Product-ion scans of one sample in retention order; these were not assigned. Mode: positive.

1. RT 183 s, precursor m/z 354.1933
m/e = 120.0846 167.0742 136.0791 86.1009 130.0904 280.1560 147.1181 308.1984 143.1219 129.1054 110.0752 84.0856 146.0637 209.0868 177.0590 201.1290 162.0584 230.0804 260.2003 352.2233 191.1203 168.0790 103.0592 121.0889 156.0814 297.1868 202.0860 310.2166 84.0483 147.0509 290.1937 165.0609 184.0739 193.1003 148.1173 187.0766
Relative = 999 663 381 284 283 274 269 214 193 190 185 168 160 140 138 132 124 118 112 103 101 98 87 84 80 80 79 74 73 73 70 68 68 67 66 65

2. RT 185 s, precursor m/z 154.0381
m/e = 129.0608 128.0530 146.0639 132.0488 130.0679 104.0535 145.0563 102.0510 133.0517 144.0491 117.0585 130.0447 105.0464 106.0689 143.0396
Relative = 999 726 581 559 346 120 98 82 80 74 69 51 41 39 34

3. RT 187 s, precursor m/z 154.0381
m/e = 129.0606 128.0534 146.0641 132.0481 130.0686 104.0536 133.0543 102.0499 144.0498 145.0558 117.0624 147.0659 105.0493 143.0343 91.0603 134.0255 116.0546 118.0679 145.0369
Relative = 999 709 500 350 304 98 82 79 70 66 61 59 39 31 30 30 25 25 23

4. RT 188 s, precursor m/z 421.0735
m/e = 266.0367 248.0264 240.0580 230.0161 284.0472 267.0399 230.0466 222.0479 238.0417 214.0516 146.0647 220.0323 421.0738 204.0372 202.0224 249.0304 136.0797 186.0276 418.2320 257.0335 174.0597 120.0847 247.1133 86.1001 241.0614 231.0479 395.0844 231.0204 84.0861
Relative = 999 415 166 158 153 124 123 117 114 106 94 90 75 62 60 50 49 48 30 29 24 23 23 23 22 21 20 20 20

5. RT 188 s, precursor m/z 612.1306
m/e = 421.0735 266.0372 248.0266 439.0834 422.0767 284.0477 230.0159 267.0400 440.0861 423.0788 146.0640 192.0694 249.0296
Relative = 999 716 301 294 230 99 94 84 66 56 39 28 27

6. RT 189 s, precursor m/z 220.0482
m/e = 146.0643 128.0539 202.0212 162.0588 184.0101 132.0489 129.0558 174.0252 147.0658 118.0690 204.0367 107.0531 130.0677 145.0547 156.0605 117.0603 144.0483 192.0377 91.0595 134.0640 186.0267 169.0302 183.0325 103.0582 203.0242 120.0843 133.0543 210.0502 150.0650 110.0715 116.0537 84.0852 160.0260 160.0827 95.0545 119.0729
Relative = 999 482 300 154 150 144 118 101 98 90 85 76 75 61 59 58 56 53 44 42 42 37 35 33 32 31 29 29 28 25 25 24 24 24 22 20

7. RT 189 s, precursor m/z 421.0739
m/e = 266.0372 248.0271 240.0582 238.0415 230.0158 284.0456 222.0463 267.0396 230.0453 220.0329 214.0493 146.0641 339.2315 136.0793 186.0252 276.2000 86.1010 421.0721 204.0373 120.0847 202.0219 130.0899 249.0285 70.0707 202.0891 321.2193 275.2129 110.0744 173.1325 231.0202 247.1109 116.0742 147.1181 246.1260 130.0710 161.0952
Relative = 999 421 186 162 151 143 127 112 104 100 88 83 82 79 78 74 68 65 59 58 50 43 42 38 38 38 37 35 35 34 33 32 29 29 28 27

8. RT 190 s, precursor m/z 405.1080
m/e = 214.0512 302.1902 379.0914 146.0639 323.2002 390.2042 215.0542 146.1006 266.0372 230.1429 348.1942 84.0854 219.1160 86.1008 212.1320 320.2022 145.1017 389.2263 257.1674 164.1121 208.0586 191.1218 319.2152 120.0852 344.2017 362.2103 274.1941 351.0981 335.1006 252.0503 361.2262 316.2068 303.1918 380.0927 365.2247 130.0905
Relative = 999 204 139 102 101 91 88 74 69 69 62 60 57 53 52 49 46 45 44 44 40 39 38 38 38 35 34 34 34 33 32 31 31 30 29 28

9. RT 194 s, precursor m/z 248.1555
m/e = 225.0944 155.1220 107.0536 112.1162 210.0705 226.0979 84.0853 131.0534 113.0752 91.0580 207.0837 120.0614 119.0529 182.0759 229.2064 179.0891 156.1252 103.0589 104.0662 197.0996 129.1433 238.0420 147.0481 163.0430 181.0692 211.0794 110.1000 212.1794 178.0815 197.1332 154.0817 208.0891 227.1016 220.0331 206.1218 120.0852
Relative = 999 624 220 217 142 139 128 109 107 80 76 71 70 69 65 61 58 54 54 53 53 44 38 37 35 34 31 30 29 29 27 25 25 24 23 23

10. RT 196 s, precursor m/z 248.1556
m/e = 225.0946 155.1219 112.1163 210.0711 107.0534 84.0855 226.0973 113.0752 131.0535 91.0590 120.0610 182.0760 103.0586 207.0845 119.0536 104.0656 179.0892 211.0769 197.1001 129.1428 156.1250 181.0688 163.0421 178.0806 229.2066 110.1009 197.1317 197.0634 154.0818 212.1793 141.0736 153.1059 121.0676 123.0488 169.1040 239.1097
Relative = 999 610 222 170 146 145 139 135 118 115 101 76 72 68 67 66 65 55 53 44 42 39 37 37 33 33 32 30 30 28 26 25 24 23 22 20

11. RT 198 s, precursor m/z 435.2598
m/e = 86.1011 185.1682 227.1080 120.0856 199.1113 70.0709 204.1371 129.1061 318.1815 215.1442 285.1040 130.0911 147.1165 110.0752 84.0849 72.0851 303.1107 136.0789 340.1918 433.2750 301.1533 329.1817 228.1115 431.2695 267.0934 173.1321 159.0959 156.0814 130.0681 283.1439 197.1311 116.0752 329.6883 157.1012 147.0464 186.1250
Relative = 999 818 710 702 687 683 490 449 366 347 344 336 332 315 267 261 261 231 228 222 216 204 204 193 191 190 189 173 162 162 161 158 148 147 146 145

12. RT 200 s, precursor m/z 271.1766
m/e = 107.0535 155.1220 150.0717 191.0739 112.1164 163.0800 165.0946 84.0856 135.0481 113.0756 206.1209 148.0553 151.0770 129.1428 108.0569 134.0753 121.0688 192.0782 133.0691 103.0582 229.2054 149.0636 132.0616 212.1802 156.1243 119.0528 120.0618 197.1318 105.0742 166.0972 201.1142 211.0377 105.0467 164.0841 91.0582 147.0480
Relative = 999 538 474 421 400 195 188 179 155 133 107 95 92 71 68 67 63 54 54 52 50 46 45 45 38 36 32 32 32 30 27 26 24 23 22 22

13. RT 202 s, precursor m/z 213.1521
m/e = 135.1207 93.0746 107.0896 133.1051 91.0593 79.0582 195.0952 105.0475 97.0697 136.1235 105.0745 149.1360 81.0741 83.0542 95.0910 95.0531 135.0893 84.9640 125.0636 159.1205 94.0791 139.0783 121.0691 109.0694 117.0749 177.1301 107.0531 67.0601 77.0450 131.0893
Relative = 999 294 197 153 128 111 92 75 73 72 64 56 53 45 38 38 32 32 31 28 27 27 26 26 25 25 25 24 24 24

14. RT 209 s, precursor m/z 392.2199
m/e = 199.1472 98.1007 171.1538 319.1736 120.0841 86.1002 155.1216 136.0795 200.1513 88.0802 181.1380 320.1761 166.0905 227.1417 142.1263 183.1169 132.0849 86.0645 172.1547 235.1248 177.0579 188.0746 130.0888 99.1016 84.0847 129.1046 110.0739 162.0611 154.1268 123.1187 156.0779 69.0746 84.0496 113.0760 149.1383 197.1345
Relative = 999 801 477 438 268 221 214 116 108 98 72 72 70 64 62 57 56 55 45 44 42 41 37 36 36 36 34 33 33 32 32 30 30 30 30 29

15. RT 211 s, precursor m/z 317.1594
m/e = 245.1388 317.1590 120.0853 86.1010 287.0447 159.0961 246.1457 107.0532 149.0633 145.0321 157.1339 158.1201 144.0882 156.1044 84.0870 146.0643 121.0901 269.0393 179.0723 266.0387 136.0817 132.0850 188.0719 238.0412 81.0747 252.0184 137.0628 147.1206 116.0748 167.0735 110.0764 161.1108 273.1013 162.0633 175.0812 270.0335
Relative = 999 950 282 206 188 160 154 117 103 102 94 81 79 73 72 72 72 72 71 71 69 68 68 68 66 65 65 61 59 58 57 55 54 53 52 52

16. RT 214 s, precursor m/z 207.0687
m/e = 205.1737 174.9878 156.9786 184.9714 149.0284 119.0520 147.0487 91.0585 132.0255 162.0582 149.1109 129.0488 107.0524 118.0467 163.1276 175.0453 135.0476 120.0571 138.9684 130.0717 179.0757 164.0526 145.0337 84.9638 146.0649 192.0463 158.9942 146.0402 147.0303 149.0627 177.1418 134.0414 123.0472 79.0598 117.0716
Relative = 999 302 235 234 197 167 153 151 140 111 108 95 91 90 81 81 68 67 67 64 64 59 57 54 53 52 52 50 50 49 49 45 44 43 42

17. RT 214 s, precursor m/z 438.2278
m/e = 206.1212 147.0479 204.1056 277.1934 294.2207 292.2047 205.1362 107.0529 323.0942 276.2111 425.2454 220.1360 275.1780 201.0587 72.0860 223.1475 119.0537 149.0641 203.1209 207.1240 132.0691 148.0505 274.1934 256.0634 422.1600 205.1101 112.0802 86.1020 293.2066 295.2242 120.0841 130.0904 225.1619 221.1346 112.1167 291.0692
Relative = 999 682 365 229 229 134 133 123 120 96 90 90 71 69 67 63 59 58 53 51 51 50 48 42 41 40 37 36 34 33 31 31 30 29 29 28

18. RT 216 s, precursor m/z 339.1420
m/e = 120.0846 245.1071 254.1131 208.0531 228.1071 116.0749 86.1006 319.0989 172.0321 251.1071 190.0424 70.0703 257.1082 192.0865 171.0837 110.0762 262.1151 156.0703 329.0843 121.0881 177.0573 84.0849 260.1128 177.0804 253.1021 205.0853 103.0590 243.0979 179.0803 132.0858 244.1011 226.0982 274.1123 290.1095 217.0891 271.0970
Relative = 999 625 581 435 386 363 361 283 281 281 272 260 229 202 188 186 183 180 179 176 171 154 153 150 142 140 139 137 136 129 126 124 120 114 114 113

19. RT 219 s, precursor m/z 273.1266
m/e = 162.0592 84.0857 234.9557 273.1284 107.0544 163.0621 201.0629 252.9641 155.1227 134.0659 112.1149 120.0864 191.0742 98.9814 174.0251 216.9441 121.0689 150.0706 271.1562 135.0479 144.0502 165.9976 147.0865 130.0688 165.0875 91.0585 172.0852
Relative = 999 266 231 206 115 97 53 52 44 42 42 41 38 38 36 35 28 26 26 26 24 24 23 22 21 21 21

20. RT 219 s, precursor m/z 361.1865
m/e = 289.1655 361.1862 290.1715 86.1014 120.0852 116.0734 137.0640 119.0893 159.0969 201.1278 84.0842 291.1696 146.0631 110.0751 130.0684 130.0885 147.0895 267.1197 167.0788 245.1090 299.1315 149.0656 123.0815 283.1018
Relative = 999 548 103 83 82 58 50 33 33 31 30 30 29 28 28 28 25 25 22 22 22 22 21 20

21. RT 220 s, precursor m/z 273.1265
m/e = 162.0588 84.0845 273.1273 234.9539 107.0541 163.0625 112.1167 130.0680 150.0729 155.1212 144.0867 168.0847 216.9435 196.1156 191.0742 174.0294 201.0629 252.9614 198.9322 202.0219 110.0747 105.0746 144.0461 264.0215 238.0390 200.1483 154.0668 169.0959 86.1027 135.0466 143.0805 98.9789 213.0851 129.0746 214.0925 157.1028
Relative = 999 231 178 168 107 86 86 72 67 59 59 56 56 54 50 45 45 45 45 44 41 40 40 30 30 29 28 28 26 26 25 25 24 23 23 23

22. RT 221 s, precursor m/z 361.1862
m/e = 289.1651 361.1863 120.0849 86.1009 290.1712 110.0752 130.0703 121.0685 137.0647 116.0738 197.1317 223.1531 151.0485 159.0981 201.1252 359.1936 136.0771 199.1819 81.0753 84.0846 105.0737 221.1679 289.1221 289.0738 130.0890 253.0984 162.0263 273.1208 311.0921 173.1339 119.0878 123.0856 225.0900 166.0605 359.1118 215.1476
Relative = 999 706 227 211 123 120 90 74 71 65 59 59 54 52 51 51 51 51 49 49 48 47 46 45 45 45 43 43 43 42 41 41 40 40 40 39

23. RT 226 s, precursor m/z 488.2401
m/e = 166.0538 488.2411 138.0590 295.1682 122.0641 108.0484 126.0595 120.0844 167.0562 170.1214 86.1012 199.1479 166.0889 148.0426 145.0649 263.1421 116.0738 177.0585 341.1761 110.0731 159.0961 181.1011 251.1396 296.1717 200.1459 273.1393 229.1585
Relative = 999 286 219 130 105 102 87 87 87 81 79 41 37 37 37 33 30 28 28 27 27 27 26 24 21 21 20

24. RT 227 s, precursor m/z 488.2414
m/e = 166.0536 488.2386 138.0595 120.0850 122.0647 86.1011 295.1681 126.0593 167.0562 146.0640 108.0490 170.1221 159.0965 243.1395 145.0662 181.0990 199.1483 206.1227 148.0427 233.1327 116.0754 166.0889 263.1416 229.1555 200.1454 197.1323 102.0600 177.0582 341.1720 273.1382 243.0932 147.0813 296.1719 119.0522 251.1422 363.1492
Relative = 999 214 209 144 139 132 125 121 106 81 81 74 65 52 47 46 46 45 43 42 42 41 40 37 37 36 32 32 31 29 29 28 28 28 27 26

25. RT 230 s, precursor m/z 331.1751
m/e = 259.1552 331.1753 260.1587 120.0855 269.1936 86.1003 287.2033 137.0994 211.1483 280.0473 241.1959 133.1054 109.1053 110.0752 121.1038 131.0921 105.0731 95.0910 146.0659 251.1813 119.0906 185.1382 107.0899 157.1076 241.1594 171.1256 143.0926 157.1374 159.1230 167.0736 132.0476 173.1383 91.0615 217.1243 273.1759 129.0737
Relative = 999 926 113 76 64 57 55 54 51 45 42 35 35 33 33 32 30 30 28 28 28 28 27 27 27 26 25 25 25 24 23 23 23 22 22 22

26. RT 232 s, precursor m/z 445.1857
m/e = 206.1209 295.2053 278.1778 130.1265 377.2176 445.1852 107.0541 207.1237 120.0847 86.1015 277.1945 173.1336 136.0793 159.0943 149.0634 443.2464 185.1689 442.2711 177.0587 296.2112 171.1527 170.0640 132.1071 201.1257 130.0701 84.0855 216.1024 279.1791 187.1485 249.1680 116.0735 132.0847 110.0751 70.0710 146.0641 220.1375
Relative = 999 348 219 215 194 189 141 140 133 120 117 115 111 70 57 48 48 44 42 41 39 38 36 34 32 32 31 31 30 30 29 29 28 26 26 26

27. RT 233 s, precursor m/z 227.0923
m/e = 137.0633 107.0530 197.0164 215.0275 179.0060 160.9953 122.0406 205.0902 211.0798 219.0578 184.9735 187.0789 174.9901 169.0691 227.0912 188.0636 193.0697 201.0482 185.0701 98.9802 138.0679 180.0098 79.0590 105.0499 211.0300 183.0403 156.9804 94.0458 198.0233 181.0208 216.0364 170.0570 167.0610 137.0331 212.0351 95.0521
Relative = 999 775 594 353 345 277 240 155 152 150 140 140 116 111 110 109 106 98 87 84 84 82 77 77 73 72 64 60 58 57 56 55 55 53 53 52

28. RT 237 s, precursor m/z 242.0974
m/e = 137.0637 197.0159 215.0263 179.0056 122.0402 160.9951 229.0898 138.0665 150.0713 94.0461 211.0788 198.0211 187.0797 211.0311 188.0639 210.0235 216.0321 205.0891 174.0485 238.0192 228.0346 193.0209 242.0987 229.0402 107.0544 180.0114 192.0131 239.0274 161.9994 237.0352 193.0690
Relative = 999 449 276 273 219 204 117 86 79 74 71 59 55 50 42 41 41 40 38 33 32 31 31 30 29 28 27 23 22 20 20

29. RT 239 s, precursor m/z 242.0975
m/e = 137.0640 197.0155 179.0051 215.0267 122.0398 160.9955 229.0911 138.0671 150.0707 94.0458 211.0309 211.0792 180.0101 198.0221 242.0966 107.0537 187.0774 228.0345 165.0421 216.0324 238.0192 229.0399 205.0855 193.0191 221.0194 210.0228 237.0348 179.0742 119.0907 172.0906 169.0694 185.0603 239.0271 151.0782 70.0697 192.0117
Relative = 999 372 295 289 183 150 94 75 72 62 60 50 47 42 42 41 39 38 38 37 32 31 29 28 28 27 27 27 26 26 24 24 24 22 21 21

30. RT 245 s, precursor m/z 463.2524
m/e = 463.2531 391.2314 156.0804 110.0748 282.1904 120.0853 392.2353 137.0637 192.1060 461.2563 265.1634 281.1865 150.0610 461.2917 344.1763 450.1845 86.1013 177.0554 420.2903 104.0578 281.1327 267.1772 451.1883 133.1055 159.1005 285.1301 130.0719 112.0876 180.1037 136.0805 452.1955 460.2465 148.0092 185.1294 283.1954 145.1070
Relative = 999 977 432 322 181 181 160 150 106 90 82 80 76 75 70 68 61 58 53 52 48 45 44 42 41 41 39 39 39 38 38 38 38 37 37 37

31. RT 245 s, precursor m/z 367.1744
m/e = 367.1750 110.0667 125.0857 119.0885 84.0856 287.1238 349.2048 133.1048 161.1356 131.0876 365.1898 159.1163 147.1223 177.0575 157.1043 191.0751 269.1033 120.0858 167.0742 297.1139 299.1292 91.0592 158.1070 137.0633 107.0537 221.0727 252.1589 271.1113 107.0892 175.1164 163.1199 166.1289 337.1012 157.0161 295.1212 321.0899
Relative = 999 121 109 79 78 77 77 76 72 70 63 59 57 57 56 54 53 51 51 51 50 49 48 48 47 44 44 43 42 42 42 42 42 41 41 41

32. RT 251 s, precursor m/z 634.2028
m/e = 536.2369 537.2397 534.2202 345.1473 554.2465 538.2372 522.2466 535.2225 518.2264 555.2484 552.2311 539.2371
Relative = 999 306 110 92 90 75 38 32 26 24 24 20

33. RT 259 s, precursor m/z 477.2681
m/e = 477.2686 405.2489 406.2510 351.1873 369.1969 451.1685 120.0844 187.1509 247.0919 85.0327 110.0749 144.1061 475.2388 271.1261 333.1731 352.1869 147.1201 407.2506 462.2762 145.1079 433.1621 387.2080 225.1641 279.2342 126.0268 116.0748 211.0692 248.0920 273.1058 287.1232 343.1678 229.0807 133.1064 227.1387 123.1225 419.2690
Relative = 999 737 161 141 100 47 37 37 37 37 34 34 34 33 33 30 30 28 27 27 26 26 24 24 24 22 20 20 20 19 19 19 18 18 17 17

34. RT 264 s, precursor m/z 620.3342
m/e = 206.1211 520.2709 277.1938 484.2509 472.2826 454.2721 502.2604 148.0083 395.2591 466.2350 620.3358 455.2696 522.2503 473.2842 485.2529 278.1959 467.2425 503.2655 521.2747 373.1775 538.2806 207.1231 591.3224 396.2618 465.2279 468.2489 464.2190 486.2475 250.1457 263.1423 523.2513 307.2036 442.2729 504.2546 313.1793 536.2358
Relative = 999 847 836 738 723 682 645 576 514 386 305 273 249 228 215 196 195 193 181 180 173 150 137 118 116 91 84 77 75 72 66 66 65 65 63 61

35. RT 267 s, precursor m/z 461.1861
m/e = 461.1861 373.1497 130.0545 148.0642 364.1454 372.1531 137.0635 459.2812 384.6564 228.0507 304.1907 307.1021 323.1197 393.1605 384.1522 281.1878 120.0844 314.1064 336.1140 149.1021 277.2159 135.1200 337.1148 373.6505 393.6619 350.1345 152.0604 333.1079 116.0747 250.1452 439.1855 147.1209 167.0747 438.6761 312.1226 126.0251
Relative = 999 202 183 150 140 125 120 95 76 75 70 69 66 66 65 59 56 50 50 50 48 47 47 46 46 44 42 42 41 41 39 39 37 37 37 36

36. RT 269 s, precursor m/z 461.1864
m/e = 461.1854 130.0538 148.0641 364.1461 84.0502 137.0651 373.1544 459.2441 384.1526 120.0835 384.6589 314.1098 323.0942 102.0603 286.1802 393.6604 304.1902 372.1517 277.2186 109.1060 152.0621 393.1651 271.0979 181.0527 459.2065 262.0912 385.1602 149.0643 359.1361 332.1165 452.1839 95.0891 273.1307 250.1457 315.1239 352.1282
Relative = 999 442 300 143 123 116 109 102 92 90 84 83 77 75 75 73 72 71 68 63 60 54 53 51 50 48 48 46 45 45 44 44 44 43 43 43

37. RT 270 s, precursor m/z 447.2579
m/e = 375.2376 447.2586 376.2407 137.0635 124.0802 140.1104 351.1841 151.1152 110.0745 133.1046 159.1217 105.0740 445.2660 377.2387 107.0893 177.0605 369.1960 267.1719 95.0895 147.1227
Relative = 999 861 207 69 55 48 39 37 34 29 29 27 27 26 25 23 22 21 21 21

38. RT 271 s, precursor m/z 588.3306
m/e = 343.1679 344.1723 466.2346 120.0845 199.1843 467.2405 86.1006 227.1793 199.1116 468.2476 227.1072 585.2396 464.2194
Relative = 999 204 97 77 73 67 48 33 32 31 24 23 23

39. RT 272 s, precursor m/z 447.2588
m/e = 375.2385 447.2587 376.2420 110.0752 124.0799 137.0632 351.1855 445.2648 140.1115 377.2400 109.1055 134.0316 156.0807 151.1180 267.1738 369.1968
Relative = 999 845 206 54 52 45 36 29 26 26 23 23 23 22 21 20

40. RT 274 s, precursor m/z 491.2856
m/e = 491.2842 419.2636 420.2668 233.1685 369.1965 351.1876 120.0840 86.1010 261.1637 421.2714 116.0752 387.2074 489.3176 229.1561 247.0882 489.2938 234.1728 489.2573 333.1789 370.2036 352.1943 330.2131 349.1722 367.1813 130.0673 287.1585
Relative = 999 679 177 111 109 100 73 56 52 40 35 34 33 30 27 26 24 23 22 21 18 16 15 15 14 14

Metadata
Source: Mus musculus
MS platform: impact
Sample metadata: method: LC-MS C18 positive ESI, maXis Impact; infection phase: post; material: feces; time: day 10 post-infection; extract: 50% methanol; treatment: Trypanosoma cruzi infection (CL+Luc); health: Chagas disease (infected); latitude and longitude as deposited: 32.84 N, 117.26 W
Tags: Chagas, fecal, Trypanosoma cruzi
